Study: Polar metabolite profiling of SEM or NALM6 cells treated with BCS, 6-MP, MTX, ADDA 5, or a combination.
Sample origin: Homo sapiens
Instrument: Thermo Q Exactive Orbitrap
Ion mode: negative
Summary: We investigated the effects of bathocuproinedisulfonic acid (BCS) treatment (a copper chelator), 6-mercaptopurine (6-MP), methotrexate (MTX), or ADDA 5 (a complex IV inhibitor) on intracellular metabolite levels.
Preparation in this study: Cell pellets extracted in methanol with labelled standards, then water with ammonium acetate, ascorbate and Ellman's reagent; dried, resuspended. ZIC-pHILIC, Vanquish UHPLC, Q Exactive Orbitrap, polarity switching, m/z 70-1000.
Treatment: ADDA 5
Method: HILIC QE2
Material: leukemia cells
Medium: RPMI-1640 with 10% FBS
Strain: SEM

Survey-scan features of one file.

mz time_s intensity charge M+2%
115.078 201 2.4e5 - -
820.574 202 2.5e5 - -
319.970 205 3.5e6 1 7
228.951 205 2.3e6 - -
412.955 205 1.5e6 1 -
222.982 205 1.5e6 - -
89.024 205 7.3e5 - -
237.052 205 2.7e5 - -
161.010 205 2.6e5 - -
71.014 205 2.5e5 - -
291.983 205 2.2e5 - -
287.997 206 3.3e5 - -
222.982 208 1.6e6 - -
396.998 208 5.7e5 - -
446.971 208 4.0e5 1 -
90.010 208 3.7e5 - -
194.012 208 2.3e5 - -
411.963 209 3.2e6 - -
170.011 209 3.0e6 1 -
124.993 209 2.9e6 1 5
124.995 209 2.5e6 1 5
378.988 209 2.5e6 1 -
322.980 209 1.2e6 1 8
426.913 209 1.0e6 - -
175.026 209 6.1e5 - -
152.000 209 5.7e5 - -
186.005 209 5.3e5 - -
136.995 209 5.1e5 - -
99.009 209 4.8e5 - -
140.000 209 4.7e5 - -
82.996 209 4.4e5 - -
110.037 209 4.0e5 - -
193.063 209 3.5e5 - -
462.899 209 3.0e5 - -
427.170 209 2.6e5 - -
183.984 209 2.5e5 - -
256.047 209 2.2e5 - -
185.961 209 2.2e5 - -
295.964 209 2.1e5 - -
552.935 209 1.9e5 - -
85.029 209 1.9e5 - -
220.019 209 1.9e5 - -
183.042 209 1.9e5 - -
152.973 211 2.4e6 - -
109.042 211 2.3e6 - -
151.965 211 1.5e6 - -
290.979 211 1.5e6 - -
132.058 211 1.2e6 - -
134.037 211 9.7e5 - -
148.053 211 9.0e5 - -
136.053 211 8.8e5 - -
120.058 211 7.8e5 - -
163.064 211 7.2e5 - -
122.037 211 7.1e5 - -
245.971 211 6.7e5 - -
133.053 211 6.7e5 - -
119.026 211 6.5e5 - -
121.053 211 6.5e5 - -
145.053 211 5.8e5 - -
131.038 211 5.8e5 - -
163.052 211 5.4e5 - -
124.053 211 5.2e5 - -
150.069 211 4.8e5 - -
118.043 211 4.8e5 - -
171.069 211 4.7e5 - -
162.068 211 4.5e5 - -
125.037 211 4.5e5 - -
160.053 211 4.3e5 - -
175.063 211 4.1e5 - -
149.048 211 3.5e5 - -
150.032 211 3.4e5 - -
147.069 211 3.3e5 - -
139.053 211 3.2e5 - -
146.037 211 3.1e5 - -
189.079 211 2.9e5 - -
161.048 211 2.8e5 - -
187.063 211 2.7e5 - -
116.027 211 2.4e5 - -
173.048 211 2.4e5 - -
146.074 211 2.3e5 - -
175.052 211 2.2e5 - -
242.176 211 2.2e5 - -
126.021 211 1.9e5 - -
230.995 212 2.4e5 - -
274.984 215 3.5e6 1 9
150.987 215 1.5e6 - -
378.988 215 1.0e6 - -
255.233 215 9.6e5 1 -
261.958 215 8.5e5 - -
490.881 215 8.1e5 - -
321.985 215 7.7e5 - -
322.980 215 7.5e5 - -
412.955 215 7.5e5 - -
430.927 215 6.3e5 1 -
211.073 215 5.7e5 - -
226.018 215 5.6e5 - -
283.264 215 5.1e5 1 -
155.964 215 3.9e5 - -
379.006 215 3.7e5 - -
167.959 215 2.8e5 - -
397.947 215 2.6e5 - -
120.010 215 2.6e5 - -
442.931 215 2.6e5 - -
414.937 215 2.3e5 - -
127.969 215 2.3e5 - -
364.061 215 2.1e5 - -
308.960 215 2.1e5 - -
293.952 215 2.1e5 - -
127.977 215 2.0e5 - -
80.965 217 3.2e6 - -
94.981 217 1.6e6 - -
107.037 217 8.7e5 - -
91.030 217 7.6e5 - -
87.009 217 7.5e5 - -
98.025 217 7.5e5 - -
81.046 217 5.9e5 - -
89.024 217 5.4e5 - -
230.947 217 5.3e5 - -
85.004 217 5.2e5 - -
95.025 217 4.7e5 - -
99.020 217 4.4e5 - -
117.021 217 4.0e5 - -
141.021 217 3.9e5 - -
96.009 217 3.7e5 - -
97.041 217 3.6e5 - -
74.025 217 3.6e5 - -
154.982 217 3.5e5 - -
260.923 217 3.2e5 - -
107.026 217 3.1e5 - -
147.031 217 2.9e5 - -
191.021 217 2.4e5 - -
138.069 217 2.4e5 - -
108.021 217 2.2e5 - -
127.053 217 2.0e5 - -
164.048 217 2.0e5 - -
112.042 217 2.0e5 - -
237.052 217 1.9e5 - -
101.025 218 3.6e6 - -
111.010 218 3.0e6 - -
222.982 218 1.5e6 - -
73.029 218 9.8e5 - -
179.996 218 8.6e5 - -
111.058 218 5.2e5 - -
180.989 218 4.7e5 - -
396.998 218 4.6e5 - -
83.014 218 4.2e5 - -
194.012 218 3.3e5 - -
184.953 218 3.1e5 - -
106.997 218 2.9e5 - -
85.029 218 2.6e5 - -
108.977 218 2.3e5 - -
520.963 219 9.9e5 - -
426.907 219 7.7e5 - -
427.178 219 1.9e5 - -
276.988 220 1.9e6 - -
293.968 220 1.5e6 - -
412.955 220 4.5e5 - -
268.046 220 4.4e5 - -
309.985 220 3.8e5 - -
395.000 220 1.9e5 - -
83.025 221 1.9e6 - -
153.994 223 2.9e6 - -
153.068 223 2.3e6 - -
136.005 223 1.8e6 - -
196.980 223 1.3e6 - -
82.996 223 1.1e6 - -
115.005 223 1.1e6 - -
185.961 223 6.9e5 - -
92.014 223 6.9e5 - -
96.960 223 5.8e5 - -
127.005 223 4.8e5 - -
75.009 223 4.7e5 - -
105.020 223 3.7e5 - -
111.021 223 3.2e5 - -
145.015 223 2.9e5 - -
366.969 223 2.6e5 - -
229.977 223 2.6e5 - -
383.950 223 2.5e5 - -
82.030 223 2.2e5 - -
185.965 224 3.3e6 - -
80.965 224 3.2e6 - -
99.009 224 1.5e6 - -
106.997 224 6.4e5 - -
187.961 224 2.9e5 - -
111.988 224 2.2e5 - -
139.991 225 3.3e6 - -
258.977 225 2.5e6 - -
152.973 225 2.2e6 - -
258.089 225 9.1e5 - -
293.952 225 2.3e5 - -
246.984 225 2.3e5 - -
410.960 227 2.5e6 - -
294.960 227 2.2e6 1 -
167.990 227 1.9e6 - -
212.985 227 1.3e6 - -
366.979 227 1.3e6 - -
257.872 227 1.2e6 - -
228.979 227 1.1e6 - -
322.980 227 1.0e6 - -
367.971 227 7.8e5 - -
192.031 227 7.6e5 - -
257.959 227 7.3e5 - -
139.965 227 6.5e5 - -
256.974 227 6.3e5 - -
290.957 227 5.8e5 - -
302.966 227 5.3e5 - -
234.970 227 5.2e5 - -
261.973 227 4.9e5 - -
232.986 227 4.2e5 - -
149.999 227 4.2e5 - -
225.997 227 4.0e5 - -
378.988 227 4.0e5 - -
291.949 227 3.9e5 - -
215.988 227 3.9e5 - -
235.978 227 3.6e5 - -
245.040 227 3.5e5 - -
382.974 227 3.4e5 - -
260.969 227 3.3e5 - -
201.022 227 3.1e5 - -
123.016 227 3.0e5 - -
306.842 227 2.9e5 - -
168.014 227 2.8e5 - -
242.005 227 2.6e5 - -
275.013 227 2.5e5 - -
242.177 227 2.4e5 - -
127.969 227 2.3e5 - -
143.968 227 2.3e5 - -
335.947 227 2.3e5 - -
243.985 228 4.6e5 - -
229.016 228 2.7e5 - -
259.963 228 2.5e5 - -
260.093 228 2.3e5 - -
341.956 228 2.2e5 - -
381.970 230 2.1e6 - -
131.038 230 3.3e5 - -
83.025 231 2.6e6 - -
200.975 231 1.2e6 - -
167.006 231 1.2e6 - -
99.009 231 1.0e6 - -
136.053 231 1.0e6 - -
91.030 231 9.4e5 - -
229.976 231 9.0e5 - -
184.980 231 8.2e5 - -
98.025 231 7.9e5 - -
101.025 231 7.7e5 - -
124.053 231 7.5e5 - -
115.005 231 4.3e5 - -
87.009 231 4.3e5 - -
85.004 231 4.3e5 - -
130.042 231 4.1e5 - -
110.026 231 4.0e5 - -
118.043 231 3.1e5 - -
175.063 231 3.1e5 - -
94.996 233 2.2e6 - -
94.981 233 1.9e6 - -
153.008 233 1.1e6 - -
321.985 233 1.1e6 - -
108.977 233 6.9e5 - -
229.954 233 6.8e5 - -
222.983 233 6.3e5 - -
245.039 233 4.8e5 - -
366.970 233 4.7e5 - -
383.951 233 3.9e5 - -
384.943 233 3.9e5 - -
170.992 233 3.7e5 - -
136.061 233 2.9e5 - -
257.931 233 2.8e5 - -
153.032 233 2.8e5 - -
641.945 234 1.9e6 - -
460.904 234 1.8e6 - -
340.953 234 1.3e6 - -
258.095 234 4.6e5 - -
586.993 234 3.0e5 - -
289.982 234 2.0e5 - -
170.959 234 1.9e6 - -
212.076 234 9.8e5 - -
229.998 234 5.4e5 - -
257.947 234 5.1e5 - -
307.000 234 4.6e5 - -
450.008 235 5.1e5 - -
259.996 235 3.6e5 - -
263.971 235 2.2e5 - -
257.876 236 1.1e6 - -
258.011 236 7.2e5 - -
234.976 236 2.6e5 - -
272.002 236 2.3e5 - -
263.954 236 2.2e5 - -
822.912 237 3.0e6 - -
155.968 237 2.4e6 - -
128.965 237 1.8e6 - -
293.968 237 1.7e6 - -
243.990 237 1.2e6 - -
173.008 237 6.9e5 - -
394.765 237 6.8e5 - -
230.975 237 6.6e5 - -
155.964 237 6.4e5 - -
309.993 237 6.1e5 - -
259.869 237 5.3e5 - -
490.881 237 5.2e5 - -
76.748 237 4.3e5 - -
335.947 237 3.8e5 - -
226.019 237 3.4e5 - -
291.956 238 1.9e6 - -
244.007 238 3.3e5 - -
382.947 239 3.0e6 - -
114.969 239 1.7e6 - -
277.996 239 1.1e6 - -
154.995 239 9.5e5 - -
246.985 239 7.8e5 - -
146.008 239 7.2e5 - -
283.263 239 5.5e5 - -
641.945 240 2.2e6 - -
625.951 240 1.7e6 - -
394.931 240 1.5e6 - -
459.912 240 1.4e6 - -
394.754 240 1.4e6 - -
259.966 240 1.2e6 - -
339.961 240 1.2e6 - -
257.955 240 1.1e6 - -
364.992 240 1.0e6 - -
335.016 240 5.8e5 - -
306.841 240 5.2e5 - -
257.872 240 3.5e6 - -
289.954 240 3.1e6 - -
123.010 240 3.1e6 - -
136.005 240 2.3e6 - -
277.944 240 2.0e6 - -
153.989 240 1.4e6 - -
129.032 240 1.3e6 - -
138.981 240 1.2e6 - -
151.052 240 1.2e6 - -
111.010 240 1.1e6 - -
274.000 240 1.0e6 - -
215.988 240 8.2e5 - -
395.168 240 8.1e5 - -
113.962 240 6.8e5 - -
141.956 240 5.1e5 - -
260.094 240 4.3e5 - -
259.962 241 6.9e5 - -
189.980 243 7.6e5 - -
258.873 243 4.1e5 - -
365.975 244 2.9e6 - -
294.960 244 1.8e6 - -
278.983 244 1.5e6 - -
307.000 244 1.4e6 - -
258.090 244 3.6e6 - -
164.019 244 1.7e6 - -
214.996 244 1.3e6 - -
126.987 244 1.1e6 - -
176.985 244 9.8e5 - -
150.003 244 9.0e5 - -
258.027 244 7.1e5 - -
182.010 246 3.7e6 - -
151.995 246 8.8e5 - -
291.950 246 6.4e5 - -
214.988 247 3.0e6 - -
258.008 247 2.3e6 - -
395.000 247 2.3e6 - -
261.974 247 2.2e6 1 -
154.982 247 1.9e6 - -
188.985 247 1.8e6 - -
228.997 247 1.7e6 - -
139.024 247 1.5e6 - -
198.015 247 1.5e6 - -
108.005 247 1.3e6 - -
257.951 247 1.3e6 - -
229.999 247 1.2e6 - -
261.958 247 1.2e6 - -
202.014 247 8.6e5 - -
319.970 247 8.2e5 - -
138.943 247 8.0e5 - -
259.094 247 7.3e5 - -
244.007 247 5.8e5 - -
246.969 247 5.5e5 - -
259.870 247 5.0e5 - -
258.873 248 6.1e5 - -
207.983 249 9.5e5 - -
94.996 250 3.1e6 - -
153.990 250 1.3e6 - -
233.977 250 7.0e5 - -
257.875 251 2.8e6 - -
394.762 251 1.5e6 - -
352.981 252 9.6e5 - -
302.966 252 5.4e5 - -
395.174 253 1.9e6 - -
83.025 253 1.2e6 - -
321.985 256 1.0e6 - -
458.909 256 2.6e6 - -
398.967 256 2.4e6 - -
154.998 256 1.6e6 - -
230.996 256 1.1e6 - -
244.007 256 5.7e5 - -
625.951 257 3.2e6 - -
364.991 257 2.4e6 - -
492.932 257 2.3e6 - -
410.960 257 2.0e6 - -
395.178 257 1.9e6 - -
259.966 257 1.7e6 - -
395.941 257 1.1e6 - -
307.128 257 8.6e5 - -
